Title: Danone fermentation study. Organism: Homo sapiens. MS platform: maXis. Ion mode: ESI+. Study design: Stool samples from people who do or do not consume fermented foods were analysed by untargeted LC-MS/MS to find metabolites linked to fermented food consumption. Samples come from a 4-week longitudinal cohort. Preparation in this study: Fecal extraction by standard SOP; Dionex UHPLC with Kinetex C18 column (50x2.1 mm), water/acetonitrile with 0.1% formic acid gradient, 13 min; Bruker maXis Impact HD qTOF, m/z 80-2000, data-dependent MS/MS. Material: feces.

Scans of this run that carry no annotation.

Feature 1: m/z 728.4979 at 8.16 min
mz <- c(117.0905, 175.1330, 186.1319, 215.1479, 545.3722, 718.0101, 725.5980, 726.0192, 726.5264, 728.4971)
intensity <- c(12, 9, 4, 5, 3, 4, 3, 15, 15, 100)

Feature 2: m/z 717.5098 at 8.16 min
mz <- c(117.0900, 175.1346, 186.1249, 215.1457, 233.1789, 244.1659, 291.2151, 302.7099, 389.2542, 715.5276)
intensity <- c(100, 40, 19, 25, 20, 39, 15, 19, 20, 15)

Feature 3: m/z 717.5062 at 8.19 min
mz <- c(99.0797, 115.0727, 117.0918, 175.1330, 186.1238, 215.1495, 233.1802, 244.1690, 313.1993, 551.3859)
intensity <- c(31, 21, 100, 63, 52, 62, 46, 33, 23, 20)

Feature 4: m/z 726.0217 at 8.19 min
mz <- c(117.0919, 175.1349, 215.1475, 273.1922, 337.1074, 447.2950, 717.5122, 723.5581, 723.6107, 726.0296)
intensity <- c(47, 34, 30, 20, 17, 21, 49, 21, 33, 100)

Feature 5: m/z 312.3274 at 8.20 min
mz <- c(142.9488, 149.0580, 149.0925, 152.9753, 197.0490, 206.1620, 258.0607, 270.2900, 310.3150, 312.3297)
intensity <- c(8, 21, 6, 5, 5, 4, 5, 4, 4, 100)

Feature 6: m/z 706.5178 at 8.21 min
mz <- c(101.0929, 115.0784, 117.0937, 175.1333, 204.1525, 233.1761, 365.1387, 366.1353, 703.6336, 704.6361)
intensity <- c(14, 19, 34, 86, 18, 35, 100, 20, 34, 15)

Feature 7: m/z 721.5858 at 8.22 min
mz <- c(81.0320, 117.0910, 175.1371, 186.1262, 195.1484, 215.1459, 233.1767, 331.2080, 719.4813, 721.5886)
intensity <- c(16, 32, 20, 26, 15, 30, 25, 13, 18, 100)

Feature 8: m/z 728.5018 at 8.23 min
mz <- c(99.0798, 117.0932, 175.1317, 233.1725, 291.2145, 302.2056, 725.5188, 726.0212, 726.5191, 728.4973)
intensity <- c(5, 7, 8, 5, 4, 4, 6, 12, 14, 100)

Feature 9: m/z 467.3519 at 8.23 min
mz <- c(117.0966, 135.1162, 155.0172, 158.1308, 161.1327, 184.9815, 201.1023, 274.0787, 417.3231, 467.3464)
intensity <- c(20, 16, 15, 17, 23, 16, 19, 20, 15, 100)

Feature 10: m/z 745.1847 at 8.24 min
mz <- c(97.0951, 117.0891, 175.1344, 244.1682, 302.2163, 402.2977, 588.2208, 743.1956, 743.5020, 745.1826)
intensity <- c(11, 19, 12, 15, 11, 10, 14, 28, 21, 100)

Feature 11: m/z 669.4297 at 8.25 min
mz <- c(87.0441, 229.1469, 311.2920, 365.1358, 427.3511, 666.4153, 666.9534, 667.3896, 667.4468, 669.4310)
intensity <- c(37, 8, 7, 9, 7, 7, 23, 7, 20, 100)

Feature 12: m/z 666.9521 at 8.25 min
mz <- c(87.0428, 200.1201, 229.1493, 261.1261, 311.3129, 365.1320, 599.4263, 663.5747, 664.4761, 666.9502)
intensity <- c(42, 32, 31, 20, 18, 19, 36, 29, 40, 100)

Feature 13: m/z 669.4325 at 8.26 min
mz <- c(81.0311, 87.0442, 117.0871, 200.1198, 229.1476, 258.1614, 599.4333, 666.9551, 667.4599, 669.4304)
intensity <- c(5, 30, 5, 5, 4, 7, 4, 21, 19, 100)

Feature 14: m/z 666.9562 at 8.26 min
mz <- c(87.0438, 145.0889, 200.1238, 229.1449, 233.1809, 401.2917, 663.5494, 664.4849, 664.9754, 666.9571)
intensity <- c(100, 24, 22, 24, 22, 41, 20, 24, 27, 68)

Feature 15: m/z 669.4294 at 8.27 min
mz <- c(81.0304, 87.0453, 200.1222, 258.1690, 287.1736, 417.2467, 646.4290, 666.9569, 667.4557, 669.4308)
intensity <- c(5, 15, 7, 3, 3, 3, 4, 27, 19, 100)

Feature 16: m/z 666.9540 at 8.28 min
mz <- c(87.0453, 117.0901, 200.1255, 233.1750, 258.1619, 287.1820, 311.2984, 664.9722, 665.4406, 666.9528)
intensity <- c(72, 10, 12, 10, 11, 13, 11, 15, 13, 100)

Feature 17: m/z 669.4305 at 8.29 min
mz <- c(81.0320, 87.0443, 200.1240, 203.1268, 229.1400, 258.1656, 261.1724, 666.9545, 667.4559, 669.4305)
intensity <- c(3, 20, 4, 4, 4, 3, 2, 26, 20, 100)

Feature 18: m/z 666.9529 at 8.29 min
mz <- c(81.0299, 87.0439, 117.0941, 203.1268, 229.1458, 255.1534, 341.1971, 664.4731, 664.9812, 666.9566)
intensity <- c(14, 88, 25, 24, 15, 17, 17, 35, 26, 100)

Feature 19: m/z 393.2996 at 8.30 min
mz <- c(113.1296, 121.0359, 149.0231, 150.0262, 164.9327, 167.0319, 279.2401, 337.1040, 391.3662, 393.2959)
intensity <- c(4, 4, 100, 7, 4, 12, 5, 9, 3, 67)

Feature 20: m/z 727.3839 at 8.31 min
mz <- c(99.0808, 117.0907, 175.1347, 244.1737, 262.1944, 337.1045, 338.1038, 339.1105, 413.2667, 724.4024)
intensity <- c(3, 7, 5, 3, 3, 100, 12, 3, 7, 4)

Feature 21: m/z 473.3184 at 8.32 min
mz <- c(249.0681, 250.0712, 305.1329, 306.1289, 361.1950, 362.1908, 417.2584, 418.2593, 471.3353, 473.3211)
intensity <- c(41, 12, 30, 11, 100, 19, 74, 27, 43, 52)

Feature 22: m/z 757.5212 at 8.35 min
mz <- c(117.0930, 215.1425, 244.1665, 360.7447, 365.1402, 737.5243, 746.5245, 755.0446, 755.5453, 757.5212)
intensity <- c(5, 3, 3, 3, 4, 2, 2, 13, 9, 100)

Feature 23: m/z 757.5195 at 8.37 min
mz <- c(81.0306, 117.0885, 186.1281, 215.1444, 365.1313, 429.2803, 447.2899, 755.0418, 755.5428, 757.5190)
intensity <- c(3, 3, 3, 2, 2, 2, 2, 17, 13, 100)

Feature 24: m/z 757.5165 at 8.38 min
mz <- c(117.0922, 166.1281, 186.1230, 244.1674, 747.0287, 747.5474, 755.0439, 755.4305, 755.5437, 757.5208)
intensity <- c(5, 2, 3, 2, 4, 2, 16, 2, 15, 100)

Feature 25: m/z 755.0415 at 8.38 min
mz <- c(117.0919, 175.1342, 186.1259, 215.1496, 244.1652, 365.1440, 447.2912, 751.5190, 752.5393, 755.0422)
intensity <- c(35, 20, 18, 14, 14, 15, 14, 17, 14, 100)

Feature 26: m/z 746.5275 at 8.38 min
mz <- c(115.0770, 117.0924, 175.1320, 186.1243, 215.1459, 233.1776, 244.1680, 389.2505, 743.1856, 744.8497)
intensity <- c(25, 99, 43, 30, 59, 32, 58, 26, 22, 100)

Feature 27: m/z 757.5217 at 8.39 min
mz <- c(81.0319, 117.0911, 175.1315, 215.1443, 302.2040, 371.2377, 747.0297, 755.0386, 755.5472, 757.5209)
intensity <- c(2, 10, 5, 3, 3, 2, 3, 18, 18, 100)

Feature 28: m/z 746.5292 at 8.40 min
mz <- c(117.0911, 175.1319, 186.1230, 215.1481, 233.1766, 244.1684, 389.2520, 447.2886, 505.3344, 744.8469)
intensity <- c(100, 35, 47, 24, 27, 29, 17, 16, 22, 61)

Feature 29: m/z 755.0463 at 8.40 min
mz <- c(115.0741, 117.0908, 175.1366, 244.1679, 337.1057, 389.2496, 447.2985, 505.3361, 753.4604, 755.0446)
intensity <- c(22, 100, 28, 41, 22, 17, 23, 17, 22, 94)

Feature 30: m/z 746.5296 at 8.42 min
mz <- c(115.0743, 117.0905, 157.1135, 175.1329, 186.1262, 215.1449, 233.1766, 291.2112, 505.3351, 744.8434)
intensity <- c(19, 65, 15, 50, 15, 30, 39, 16, 21, 100)

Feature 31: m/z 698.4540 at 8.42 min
mz <- c(87.0434, 88.0488, 200.1238, 203.1311, 258.1628, 287.1790, 675.4506, 695.9730, 696.4781, 698.4523)
intensity <- c(19, 3, 6, 3, 4, 5, 2, 30, 15, 100)

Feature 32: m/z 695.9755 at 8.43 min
mz <- c(81.0314, 87.0443, 145.0876, 200.1212, 203.1243, 675.4455, 675.9542, 693.4958, 694.0098, 695.9747)
intensity <- c(14, 68, 14, 24, 18, 10, 10, 13, 10, 100)

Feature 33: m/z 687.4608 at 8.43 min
mz <- c(81.0307, 87.0433, 88.0492, 117.0888, 200.1231, 203.1301, 261.1687, 337.1137, 685.4424, 687.4664)
intensity <- c(14, 100, 14, 10, 12, 19, 9, 11, 11, 9)

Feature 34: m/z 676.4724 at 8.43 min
mz <- c(87.0436, 116.0752, 117.0926, 175.1328, 218.1469, 233.1710, 337.1035, 365.1357, 366.1374, 674.4458)
intensity <- c(39, 4, 12, 6, 5, 10, 43, 100, 13, 5)

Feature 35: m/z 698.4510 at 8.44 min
mz <- c(81.0330, 87.0439, 200.1221, 203.1256, 258.1628, 675.9457, 695.5082, 695.9749, 696.4725, 698.4511)
intensity <- c(4, 18, 4, 4, 2, 3, 4, 28, 17, 100)

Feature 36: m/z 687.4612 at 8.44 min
mz <- c(87.0439, 117.0900, 145.0852, 200.1208, 203.1295, 229.1427, 258.1678, 417.2476, 684.5149, 685.4407)
intensity <- c(100, 15, 11, 33, 19, 25, 14, 11, 11, 12)

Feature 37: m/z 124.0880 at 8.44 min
mz <- c(83.0578, 92.9144, 124.0854)
intensity <- c(6, 4, 100)

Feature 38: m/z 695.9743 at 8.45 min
mz <- c(87.0438, 117.0907, 175.1315, 200.1198, 203.1275, 229.1428, 258.1649, 675.4529, 693.4919, 695.9780)
intensity <- c(100, 15, 11, 12, 11, 18, 15, 12, 20, 88)

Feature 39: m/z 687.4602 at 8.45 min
mz <- c(87.0440, 117.0927, 200.1237, 203.1250, 204.1507, 229.1438, 287.1804, 476.3124, 684.4794, 685.4820)
intensity <- c(100, 22, 18, 14, 13, 24, 13, 13, 13, 24)

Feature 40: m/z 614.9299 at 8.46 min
mz <- c(99.0796, 117.0893, 157.1194, 206.1429, 322.2216, 337.1072, 611.8976, 612.4162, 612.8957, 614.9261)
intensity <- c(70, 63, 51, 100, 62, 57, 88, 56, 50, 87)

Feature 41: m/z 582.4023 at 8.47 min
mz <- c(173.1534, 214.1576, 235.1388, 243.1759, 265.1564, 301.2112, 549.1249, 574.3690, 579.4324, 582.4048)
intensity <- c(5, 9, 6, 13, 7, 6, 7, 7, 6, 100)

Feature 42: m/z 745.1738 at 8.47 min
mz <- c(99.0822, 115.0747, 117.0883, 175.1354, 233.1744, 467.3098, 742.9895, 743.1963, 743.5054, 745.1718)
intensity <- c(17, 16, 25, 11, 15, 12, 15, 21, 14, 100)

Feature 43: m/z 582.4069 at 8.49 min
mz <- c(85.1038, 115.1105, 185.1292, 214.1544, 243.1758, 579.8835, 579.9324, 580.4049, 580.4781, 582.4005)
intensity <- c(6, 6, 8, 8, 7, 11, 7, 9, 6, 100)

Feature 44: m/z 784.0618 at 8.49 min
mz <- c(117.0909, 157.1257, 175.1355, 215.1426, 302.2055, 325.2198, 679.4709, 698.4550, 781.5775, 782.3563)
intensity <- c(100, 37, 44, 61, 45, 38, 52, 66, 65, 35)

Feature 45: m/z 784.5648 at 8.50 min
mz <- c(79.0575, 117.0898, 131.0712, 175.1308, 215.1514, 233.1749, 451.3346, 781.5828, 782.5527, 784.5765)
intensity <- c(18, 62, 22, 46, 20, 27, 20, 20, 22, 100)

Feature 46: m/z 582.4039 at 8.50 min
mz <- c(89.0615, 115.1143, 173.1510, 186.1277, 191.1292, 214.1548, 215.1543, 272.1919, 569.1743, 582.4031)
intensity <- c(4, 9, 8, 6, 5, 6, 6, 5, 5, 100)

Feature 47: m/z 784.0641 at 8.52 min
mz <- c(117.0919, 175.1309, 233.1754, 331.2154, 505.3254, 750.5875, 776.5574, 781.5339, 781.5744, 784.0604)
intensity <- c(30, 37, 29, 17, 16, 19, 15, 19, 23, 100)

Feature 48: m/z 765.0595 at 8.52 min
mz <- c(117.0901, 175.1326, 176.1370, 204.1588, 233.1774, 262.2029, 291.2153, 337.1069, 338.1113, 762.5225)
intensity <- c(100, 91, 21, 21, 83, 23, 23, 89, 37, 30)

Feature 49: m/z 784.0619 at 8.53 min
mz <- c(81.0307, 117.0911, 175.1326, 215.1402, 233.1779, 260.2379, 302.2177, 588.5281, 621.4244, 784.0588)
intensity <- c(8, 18, 7, 8, 21, 10, 9, 10, 10, 100)

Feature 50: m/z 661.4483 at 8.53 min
mz <- c(81.0297, 87.0444, 101.0944, 157.1233, 206.1389, 322.2231, 650.4634, 658.9653, 659.4797, 661.4519)
intensity <- c(8, 4, 4, 7, 11, 7, 4, 9, 8, 100)

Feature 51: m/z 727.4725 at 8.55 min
mz <- c(87.0452, 99.0793, 108.0851, 117.0918, 195.1523, 233.1717, 337.1070, 724.9986, 725.4897, 727.4730)
intensity <- c(15, 8, 9, 9, 6, 9, 12, 29, 32, 100)

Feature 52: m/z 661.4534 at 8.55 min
mz <- c(81.0306, 206.1434, 235.1618, 264.1835, 311.1841, 322.7259, 650.4451, 658.9759, 659.4560, 661.4496)
intensity <- c(7, 8, 13, 9, 6, 5, 5, 21, 9, 100)

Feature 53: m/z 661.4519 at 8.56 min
mz <- c(81.0296, 177.1169, 200.1198, 309.2863, 399.1568, 658.4629, 658.5015, 658.9711, 659.4791, 661.4512)
intensity <- c(5, 6, 5, 5, 5, 4, 8, 4, 9, 100)

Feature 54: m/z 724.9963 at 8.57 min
mz <- c(87.0440, 99.0799, 108.0873, 117.0934, 175.1299, 203.1321, 233.1784, 704.9723, 722.5165, 724.9955)
intensity <- c(69, 17, 13, 22, 24, 15, 12, 15, 13, 100)

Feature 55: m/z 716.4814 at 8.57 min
mz <- c(81.0298, 87.0269, 87.0436, 145.0847, 157.1219, 200.1210, 203.1267, 229.1425, 306.2716, 429.2871)
intensity <- c(11, 16, 100, 12, 11, 36, 21, 21, 11, 12)

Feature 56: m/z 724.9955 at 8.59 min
mz <- c(87.0442, 108.0860, 117.0933, 157.1240, 175.1333, 229.1401, 233.1746, 722.5119, 723.0139, 724.9959)
intensity <- c(57, 12, 15, 19, 19, 14, 14, 25, 22, 100)

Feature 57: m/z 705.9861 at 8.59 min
mz <- c(87.0445, 117.0900, 149.0491, 175.1349, 189.1339, 203.1328, 337.1053, 365.1351, 366.1428, 704.4602)
intensity <- c(53, 12, 11, 14, 10, 11, 13, 100, 11, 15)

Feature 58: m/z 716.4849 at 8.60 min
mz <- c(87.0449, 200.1259, 203.1306, 229.1419, 233.1728, 258.1654, 261.1708, 284.7087, 306.2761, 337.1040)
intensity <- c(100, 12, 9, 10, 14, 15, 10, 9, 19, 11)

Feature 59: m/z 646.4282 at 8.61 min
mz <- c(81.0307, 87.0461, 99.0800, 206.1405, 337.1053, 590.0045, 643.4460, 643.9548, 644.4581, 646.4301)
intensity <- c(7, 9, 10, 19, 50, 7, 8, 27, 25, 100)

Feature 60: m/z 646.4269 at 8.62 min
mz <- c(87.0421, 99.0809, 157.1213, 206.1379, 264.1813, 337.1055, 643.4858, 643.9554, 644.4464, 646.4269)
intensity <- c(4, 6, 8, 8, 7, 66, 10, 23, 20, 100)
